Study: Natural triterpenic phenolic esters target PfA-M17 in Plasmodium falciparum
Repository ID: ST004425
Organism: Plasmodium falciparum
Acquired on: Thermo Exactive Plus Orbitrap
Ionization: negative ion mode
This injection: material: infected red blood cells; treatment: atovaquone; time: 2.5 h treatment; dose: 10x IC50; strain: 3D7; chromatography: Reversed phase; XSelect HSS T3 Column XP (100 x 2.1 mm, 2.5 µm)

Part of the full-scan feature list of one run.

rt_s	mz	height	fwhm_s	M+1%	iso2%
762	215.017	3.0e6	2	-	-
763	243.048	1.5e6	8	12	-
764	215.017	3.5e6	6	8	2
765	289.017	4.3e6	5	10	3
765	133.016	2.6e6	3	5	6
765	267.035	1.7e6	5	10	-
765	147.029	1.4e6	2	-	-
765	133.025	1.4e6	3	-	-
765	133.056	1.1e6	2	-	-
765	132.998	5.5e5	5	-	-
765	133.008	5.2e5	3	-	-
765	132.972	1.1e6	3	5	-
765	133.002	1.0e6	3	5	-
765	133.018	6.1e5	5	16	24
765	132.795	4.4e5	3	-	-
766	274.025	1.5e6	6	-	-
766	133.024	1.2e6	4	-	-
766	133.017	9.8e5	4	13	-
766	133.056	8.5e5	4	-	-
767	159.010	5.4e5	10	-	-
769	169.011	7.9e5	5	-	-
769	289.037	5.2e5	5	12	-
770	245.114	1.1e6	5	12	-
770	229.032	9.3e5	4	8	-
770	141.055	9.2e5	17	9	-
770	257.064	5.2e5	5	-	-
771	145.050	1.1e6	7	-	-
773	244.191	4.2e6	15	15	-
773	197.079	3.3e6	16	8	-
773	177.076	3.1e6	22	-	-
773	230.175	2.3e6	17	14	-
773	158.118	1.8e6	18	8	-
773	296.183	1.0e6	14	14	-
773	251.051	7.5e5	15	10	14
773	174.113	6.9e5	19	-	-
773	173.129	6.5e5	18	-	-
773	185.043	5.8e5	15	-	-
773	261.054	5.2e5	6	-	-
773	279.082	5.1e5	15	-	-
773	223.019	5.1e5	16	-	-
773	373.306	4.5e5	16	-	-
773	232.118	1.4e6	51	12	-
773	302.099	1.2e6	5	14	-
773	219.087	9.6e5	19	10	-
773	262.165	8.4e5	18	14	-
774	216.160	7.6e5	18	12	-
774	210.149	6.4e5	17	-	-
774	390.285	4.9e5	16	-	-
775	209.058	8.2e5	17	9	34
775	245.139	7.9e5	18	15	-
775	245.034	6.4e5	17	-	-
776	160.025	4.0e6	3	-	-
777	263.149	1.3e6	17	-	-
777	259.129	8.9e5	6	12	-
777	216.051	5.6e5	5	-	-
778	261.134	3.3e6	18	14	-
778	236.023	1.3e6	5	7	-
778	268.191	7.4e5	16	17	-
778	131.071	6.6e5	16	-	-
778	217.002	8.7e5	19	-	-
778	332.207	7.2e5	17	-	-
778	185.081	4.4e5	9	-	-
779	276.198	1.8e6	17	-	-
780	115.040	8.4e5	15	-	-
780	474.183	4.6e5	6	21	-
780	280.131	8.7e5	16	14	35
780	362.120	7.1e5	5	16	-
780	334.089	4.9e5	5	-	-
781	202.108	2.2e6	10	-	-
781	147.066	1.0e6	15	-	-
782	258.207	4.3e6	14	17	-
782	215.184	2.8e6	18	-	-
782	256.191	1.6e6	14	16	-
782	262.129	1.1e6	22	-	-
782	290.160	9.2e5	16	-	-
783	202.108	2.3e6	12	10	-
783	238.085	7.3e5	12	-	-
783	226.144	1.0e6	54	-	-
784	145.087	3.0e6	18	9	-
784	117.055	1.9e6	18	6	-
784	157.050	1.2e6	9	9	-
784	218.139	3.2e6	4	-	-
785	188.056	4.5e6	4	8	-
786	245.077	3.3e6	5	11	-
787	386.094	4.8e5	6	-	-
788	917.218	2.1e6	5	78	-
788	243.061	1.4e6	6	11	-
789	306.066	3.4e6	7	23	-
791	218.139	2.6e6	2	-	-
791	633.125	1.0e6	11	21	8
791	219.087	5.1e5	5	-	-
792	240.160	5.1e5	11	16	-
792	161.045	4.9e5	7	-	-
793	233.102	4.3e6	2	-	-
793	258.207	2.0e6	12	-	-
793	554.122	9.1e5	6	21	9
794	417.198	8.5e5	5	19	-
795	159.066	3.5e6	10	8	-
795	146.017	1.9e6	5	19	-
795	232.046	1.8e6	5	10	-
